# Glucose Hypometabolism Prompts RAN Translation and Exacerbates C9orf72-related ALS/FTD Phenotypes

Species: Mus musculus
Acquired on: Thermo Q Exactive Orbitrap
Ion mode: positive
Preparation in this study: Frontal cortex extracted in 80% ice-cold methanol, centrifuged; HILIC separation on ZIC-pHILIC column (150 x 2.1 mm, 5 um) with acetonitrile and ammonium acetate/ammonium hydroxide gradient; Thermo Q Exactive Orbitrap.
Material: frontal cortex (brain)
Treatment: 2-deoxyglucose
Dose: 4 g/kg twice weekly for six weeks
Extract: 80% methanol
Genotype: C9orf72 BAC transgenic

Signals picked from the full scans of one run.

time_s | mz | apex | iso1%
729 | 466.061 | 8.6e4 | -
729 | 395.066 | 7.9e4 | -
729 | 257.089 | 7.4e4 | -
729 | 257.041 | 6.8e4 | -
729 | 239.031 | 6.8e4 | -
729 | 223.089 | 4.5e4 | -
729 | 383.216 | 4.5e4 | -
729 | 150.058 | 4.2e4 | -
730 | 177.102 | 3.5e5 | -
730 | 342.069 | 2.3e5 | -
730 | 347.024 | 1.0e5 | -
730 | 389.131 | 4.8e4 | -
730 | 278.098 | 3.7e4 | -
732 | 212.043 | 1.4e5 | -
732 | 484.275 | 8.3e4 | -
732 | 224.185 | 4.3e4 | -
733 | 160.075 | 4.8e5 | 12
733 | 221.076 | 2.0e5 | -
733 | 220.018 | 1.4e5 | -
733 | 124.075 | 7.4e4 | -
733 | 569.054 | 6.3e4 | -
733 | 227.115 | 3.9e4 | -
734 | 216.086 | 4.8e5 | 8
734 | 359.095 | 3.1e5 | 11
734 | 615.153 | 1.1e5 | 34
734 | 250.051 | 6.1e4 | -
734 | 381.077 | 5.9e4 | -
734 | 147.082 | 4.2e4 | -
735 | 262.102 | 5.2e5 | -
735 | 450.017 | 1.8e5 | -
735 | 357.055 | 6.4e4 | -
735 | 284.079 | 6.0e4 | -
735 | 287.052 | 5.5e4 | -
735 | 234.110 | 5.2e4 | -
735 | 588.085 | 3.6e4 | -
735 | 230.149 | 3.3e4 | -
736 | 263.086 | 7.4e4 | -
736 | 394.127 | 5.1e4 | -
736 | 193.133 | 3.8e4 | -
738 | 241.048 | 3.9e5 | 8
738 | 205.118 | 3.2e5 | -
738 | 338.075 | 2.9e5 | -
738 | 306.187 | 6.6e4 | -
738 | 346.039 | 5.5e4 | -
738 | 319.124 | 5.5e4 | -
738 | 285.068 | 4.8e4 | -
738 | 171.005 | 4.6e4 | -
738 | 130.122 | 3.8e4 | -
738 | 214.180 | 3.4e4 | -
739 | 469.048 | 9.3e4 | -
739 | 405.008 | 4.6e4 | -
739 | 228.145 | 3.8e4 | -
739 | 132.081 | 3.8e4 | -
740 | 266.159 | 1.4e5 | -
740 | 630.069 | 1.3e5 | -
740 | 422.035 | 9.9e4 | -
740 | 140.037 | 6.0e4 | -
740 | 524.101 | 4.7e4 | -
740 | 795.113 | 4.3e4 | -
740 | 290.145 | 3.9e4 | -
741 | 625.113 | 4.5e5 | 23
741 | 237.107 | 1.5e5 | -
741 | 620.098 | 8.7e4 | -
741 | 92.070 | 3.3e4 | -
743 | 323.108 | 9.0e4 | -
743 | 117.102 | 7.6e4 | -
743 | 103.061 | 7.6e4 | -
743 | 273.147 | 7.2e4 | -
743 | 233.041 | 6.8e4 | -
743 | 490.072 | 5.5e4 | -
743 | 697.099 | 5.3e4 | -
744 | 371.035 | 2.2e5 | -
744 | 684.254 | 1.8e5 | 26
744 | 249.053 | 1.5e5 | -
744 | 351.040 | 6.5e4 | -
745 | 206.065 | 1.1e5 | -
745 | 188.055 | 8.9e4 | -
745 | 255.064 | 8.3e4 | -
745 | 579.072 | 5.4e4 | -
745 | 278.086 | 3.6e4 | -
746 | 447.030 | 1.4e5 | -
746 | 706.063 | 1.2e5 | 26
746 | 127.039 | 5.0e4 | -
748 | 144.065 | 5.8e5 | 6
748 | 126.055 | 4.2e5 | -
748 | 168.065 | 3.8e5 | 7
748 | 194.048 | 2.6e5 | -
748 | 373.910 | 7.5e4 | -
748 | 316.960 | 7.1e4 | -
748 | 218.984 | 7.0e4 | -
748 | 260.010 | 5.0e4 | -
748 | 279.004 | 5.0e4 | -
748 | 602.099 | 4.5e4 | -
749 | 416.859 | 4.3e5 | 6
749 | 253.008 | 2.8e5 | -
749 | 336.893 | 2.1e5 | -
749 | 353.920 | 1.2e5 | -
749 | 450.925 | 5.5e4 | -
749 | 430.861 | 5.1e4 | -
749 | 417.111 | 4.9e4 | -
749 | 459.901 | 4.1e4 | -
749 | 531.862 | 3.9e4 | -
750 | 433.886 | 2.8e5 | -
750 | 140.010 | 1.8e5 | -
750 | 116.010 | 1.2e5 | -
750 | 98.984 | 9.9e4 | -
750 | 400.899 | 9.9e4 | -
750 | 195.005 | 5.3e4 | -
750 | 409.940 | 4.6e4 | -
750 | 392.914 | 4.1e4 | -
750 | 311.963 | 4.0e4 | -
750 | 204.094 | 3.8e4 | -
751 | 213.015 | 5.5e5 | 6
751 | 487.115 | 4.3e5 | 18
751 | 438.841 | 1.8e5 | -
751 | 196.961 | 1.1e5 | -
751 | 256.927 | 8.2e4 | -
751 | 294.937 | 3.9e4 | -
752 | 97.028 | 2.7e5 | -
752 | 254.042 | 1.9e5 | -
752 | 112.050 | 1.7e5 | -
752 | 292.078 | 1.1e5 | -
752 | 248.087 | 9.7e4 | -
752 | 176.961 | 5.0e4 | -
752 | 212.105 | 3.8e4 | -
752 | 540.832 | 3.6e4 | -
754 | 287.063 | 2.5e5 | 11
754 | 262.139 | 6.9e4 | -
754 | 304.078 | 6.4e4 | -
754 | 259.114 | 4.7e4 | -
755 | 145.049 | 5.0e4 | -
756 | 260.052 | 1.2e5 | -
757 | 212.148 | 7.0e4 | -
759 | 291.129 | 5.3e5 | 11
759 | 203.150 | 4.6e5 | 9
759 | 191.066 | 1.7e5 | -
759 | 146.027 | 5.5e4 | -
759 | 233.914 | 4.7e4 | -
759 | 263.052 | 4.2e4 | -
760 | 192.032 | 3.9e5 | 6
760 | 187.082 | 6.9e4 | -
760 | 322.089 | 6.7e4 | -
761 | 278.063 | 3.8e5 | 7
761 | 109.028 | 1.4e5 | -
761 | 207.005 | 8.6e4 | -
761 | 212.104 | 4.3e4 | -
761 | 460.823 | 3.5e4 | -
763 | 283.018 | 2.2e5 | -
763 | 345.079 | 1.5e5 | -
763 | 225.015 | 5.7e4 | -
764 | 562.153 | 1.6e5 | 25
764 | 185.128 | 5.5e4 | -
764 | 286.068 | 4.5e4 | -
765 | 323.090 | 7.1e4 | -
765 | 358.875 | 6.7e4 | -
766 | 133.072 | 4.8e5 | 4
766 | 86.060 | 4.2e5 | -
766 | 297.103 | 4.6e4 | -
768 | 484.115 | 4.7e4 | -
769 | 243.073 | 1.6e5 | -
769 | 369.248 | 1.3e5 | 22
769 | 76.076 | 5.3e4 | -
769 | 404.094 | 3.7e4 | -
769 | 285.059 | 3.3e4 | -
770 | 345.091 | 4.5e4 | -
772 | 391.283 | 3.0e5 | 28
772 | 536.164 | 2.5e5 | 50
772 | 188.115 | 1.8e5 | 20
772 | 136.021 | 1.7e5 | -
772 | 213.159 | 1.6e5 | -
772 | 610.183 | 1.4e5 | 54
772 | 170.096 | 1.4e5 | -
772 | 228.231 | 9.6e4 | -
772 | 186.185 | 8.2e4 | -
772 | 375.222 | 8.1e4 | -
772 | 212.105 | 7.2e4 | -
772 | 214.098 | 7.1e4 | -
772 | 684.201 | 6.8e4 | -
772 | 140.994 | 6.5e4 | -
772 | 253.179 | 6.2e4 | -
772 | 212.086 | 5.9e4 | -
772 | 408.221 | 4.8e4 | -
772 | 90.066 | 4.5e4 | -
772 | 348.139 | 4.5e4 | -
772 | 279.158 | 3.9e4 | -
772 | 758.219 | 3.9e4 | -
773 | 219.005 | 4.7e5 | 8
773 | 237.015 | 3.3e5 | 8
773 | 316.078 | 2.5e5 | 12
773 | 255.026 | 5.7e4 | -
774 | 308.074 | 2.3e5 | -
774 | 313.028 | 2.0e5 | -
774 | 291.047 | 1.8e5 | -
774 | 290.063 | 1.3e5 | -
775 | 357.248 | 2.2e5 | -
775 | 235.912 | 4.2e4 | -
775 | 237.071 | 3.8e4 | -
777 | 163.125 | 3.4e4 | -
778 | 303.047 | 1.8e5 | -
778 | 321.057 | 7.3e4 | -
779 | 179.128 | 1.2e5 | -
779 | 304.078 | 4.4e4 | -
779 | 240.924 | 4.4e4 | -
779 | 358.252 | 4.0e4 | -
782 | 449.076 | 7.9e4 | -
783 | 183.974 | 5.0e4 | -
783 | 187.126 | 3.6e4 | -
786 | 262.906 | 3.4e4 | -
787 | 163.127 | 3.6e4 | -
788 | 273.047 | 1.5e5 | -
788 | 373.243 | 6.8e4 | -
790 | 305.079 | 7.0e4 | -
790 | 189.148 | 5.7e4 | -
790 | 165.113 | 4.6e4 | -
791 | 146.103 | 6.5e4 | -
791 | 161.128 | 5.0e4 | -
791 | 205.154 | 4.4e4 | -
792 | 309.165 | 8.0e4 | -
792 | 228.195 | 6.6e4 | -
792 | 431.176 | 4.2e4 | -
793 | 131.081 | 9.7e4 | -
793 | 346.123 | 8.9e4 | -
795 | 190.156 | 1.0e5 | -
795 | 144.138 | 6.9e4 | -
795 | 241.154 | 6.4e4 | -
795 | 134.081 | 4.2e4 | -
796 | 405.160 | 7.5e4 | -
796 | 262.050 | 6.2e4 | -
796 | 132.082 | 4.5e4 | -
796 | 422.104 | 4.4e4 | -
796 | 462.041 | 4.0e4 | -
796 | 164.081 | 3.4e4 | -
796 | 214.180 | 3.4e4 | -
797 | 386.046 | 4.8e5 | 11
797 | 727.121 | 1.6e5 | 23
797 | 189.168 | 8.6e4 | -
797 | 178.992 | 4.5e4 | -
797 | 417.160 | 4.2e4 | -
797 | 506.005 | 3.8e4 | -
797 | 291.118 | 3.8e4 | -
797 | 749.103 | 3.5e4 | -
800 | 624.093 | 9.6e4 | -
800 | 442.041 | 5.1e4 | -
800 | 329.073 | 4.9e4 | -
800 | 646.075 | 3.5e4 | -
801 | 190.107 | 1.4e5 | -
801 | 366.095 | 8.0e4 | -
801 | 471.217 | 6.0e4 | -
801 | 248.169 | 5.6e4 | -
801 | 298.186 | 3.8e4 | -
802 | 243.026 | 3.9e5 | 7
802 | 225.015 | 3.7e5 | 7
802 | 323.090 | 1.3e5 | -
802 | 191.066 | 9.7e4 | -
802 | 284.052 | 8.0e4 | -
802 | 335.089 | 5.4e4 | -
802 | 567.061 | 3.9e4 | -
803 | 283.018 | 2.8e5 | 7
803 | 127.039 | 2.3e5 | -
803 | 538.082 | 9.6e4 | -
803 | 186.123 | 9.0e4 | -
803 | 207.005 | 7.9e4 | -
803 | 302.062 | 7.5e4 | -
803 | 521.065 | 4.8e4 | -
803 | 98.984 | 4.7e4 | -
803 | 260.052 | 3.7e4 | -
805 | 140.010 | 8.8e4 | -
805 | 266.041 | 4.6e4 | -
806 | 405.008 | 3.8e5 | 10
806 | 422.035 | 3.3e5 | 11
806 | 334.123 | 9.4e4 | -
806 | 212.105 | 5.6e4 | -
806 | 194.102 | 4.4e4 | -
806 | 308.109 | 3.5e4 | -
807 | 359.084 | 2.7e5 | 11
807 | 180.086 | 2.4e5 | -
807 | 589.042 | 9.0e4 | -
808 | 220.081 | 1.0e5 | -
813 | 248.087 | 1.2e5 | -
815 | 260.076 | 9.6e4 | -
816 | 112.039 | 4.6e4 | -
817 | 299.084 | 4.5e5 | 11
817 | 488.189 | 2.0e5 | 21
817 | 278.100 | 1.1e5 | -
817 | 214.070 | 4.6e4 | -
817 | 152.081 | 3.9e4 | -
817 | 321.066 | 3.6e4 | -
817 | 315.058 | 3.4e4 | -
821 | 320.108 | 6.3e4 | -
824 | 170.092 | 7.0e4 | -
824 | 270.147 | 4.0e4 | -
825 | 348.050 | 4.5e4 | -
828 | 263.087 | 4.5e5 | 10
828 | 375.114 | 1.0e5 | -
831 | 176.037 | 2.0e5 | -
831 | 635.139 | 1.5e5 | 24
831 | 508.002 | 6.3e4 | -
831 | 212.086 | 6.3e4 | -
831 | 306.092 | 5.7e4 | -
831 | 212.105 | 4.4e4 | -
833 | 307.082 | 3.3e5 | 25
833 | 230.124 | 8.5e4 | -
833 | 519.178 | 6.0e4 | -
834 | 157.080 | 4.2e4 | -
834 | 315.158 | 4.0e4 | -
834 | 163.126 | 3.5e4 | -
835 | 274.014 | 2.2e5 | -
835 | 249.071 | 2.1e5 | 9
835 | 188.139 | 6.3e4 | -
839 | 120.102 | 1.2e5 | -
839 | 509.154 | 1.0e5 | 26
839 | 214.129 | 4.8e4 | -
841 | 189.134 | 5.5e5 | 7
842 | 142.948 | 1.1e5 | -
842 | 183.974 | 6.3e4 | -
843 | 128.953 | 3.7e4 | -
843 | 164.930 | 3.6e4 | -
846 | 534.114 | 4.0e4 | -
847 | 116.070 | 3.7e5 | 7
847 | 115.086 | 1.7e5 | -
847 | 203.150 | 1.4e5 | -
848 | 145.108 | 6.0e4 | -
851 | 123.594 | 5.4e4 | -
852 | 372.318 | 1.6e5 | -
852 | 131.162 | 1.5e5 | -
852 | 590.087 | 8.4e4 | -
852 | 542.127 | 6.5e4 | -
852 | 437.186 | 3.8e4 | -
852 | 121.076 | 3.7e4 | -
852 | 163.126 | 3.4e4 | -
854 | 144.102 | 4.8e5 | -
854 | 199.180 | 1.3e5 | -
854 | 155.081 | 8.4e4 | -
854 | 88.038 | 3.9e4 | -
855 | 388.341 | 3.7e5 | -
855 | 363.150 | 2.6e5 | -
855 | 366.150 | 1.1e5 | -
855 | 327.058 | 7.5e4 | -
855 | 259.092 | 5.0e4 | -
855 | 581.192 | 3.9e4 | -
855 | 148.053 | 3.8e4 | -
855 | 243.026 | 3.6e4 | -
856 | 647.142 | 2.3e5 | 27
856 | 269.076 | 1.6e5 | -
856 | 241.081 | 1.1e5 | -
856 | 400.243 | 1.1e5 | 23
856 | 76.273 | 6.5e4 | -
856 | 88.039 | 6.2e4 | -
856 | 257.149 | 5.5e4 | -
856 | 136.039 | 5.1e4 | -
856 | 305.068 | 4.4e4 | -
856 | 178.035 | 3.6e4 | -
857 | 609.187 | 5.5e5 | 27
857 | 322.123 | 3.7e5 | 13
857 | 626.213 | 3.7e5 | 25
857 | 70.129 | 3.3e5 | -
857 | 475.202 | 2.7e5 | 21
857 | 70.127 | 1.3e5 | -
857 | 612.179 | 1.1e5 | 24
857 | 70.240 | 6.8e4 | -
857 | 447.037 | 5.3e4 | -
857 | 465.218 | 5.1e4 | -
857 | 428.035 | 4.5e4 | -
857 | 195.076 | 4.0e4 | -
857 | 217.081 | 3.4e4 | -
858 | 158.044 | 1.8e5 | -
858 | 349.060 | 1.6e5 | 14
858 | 329.004 | 1.2e5 | -
858 | 409.164 | 1.2e5 | -
858 | 667.081 | 1.1e5 | -
858 | 452.149 | 1.1e5 | -
858 | 193.143 | 1.0e5 | -
858 | 350.155 | 9.3e4 | -
858 | 516.184 | 7.7e4 | -
858 | 251.185 | 6.2e4 | -
858 | 653.151 | 6.0e4 | -
858 | 154.049 | 5.6e4 | -
858 | 389.075 | 4.9e4 | -
858 | 247.177 | 4.7e4 | -
858 | 213.093 | 4.4e4 | -
858 | 206.077 | 4.3e4 | -
858 | 364.153 | 3.5e4 | -
860 | 538.166 | 3.7e5 | 26
860 | 239.138 | 1.5e5 | -
860 | 185.164 | 1.3e5 | -
860 | 451.166 | 1.2e5 | 18
860 | 378.186 | 8.8e4 | -
860 | 383.216 | 6.0e4 | -
860 | 250.050 | 5.2e4 | -
860 | 378.150 | 4.2e4 | -
860 | 384.070 | 3.7e4 | -
860 | 173.128 | 3.5e4 | -
861 | 659.107 | 5.3e4 | -
861 | 212.086 | 4.6e4 | -
861 | 256.165 | 3.9e4 | -
861 | 320.108 | 3.8e4 | -
862 | 263.086 | 5.0e5 | 11
862 | 372.044 | 4.0e5 | 9
862 | 245.076 | 1.2e5 | -
862 | 567.176 | 7.3e4 | -
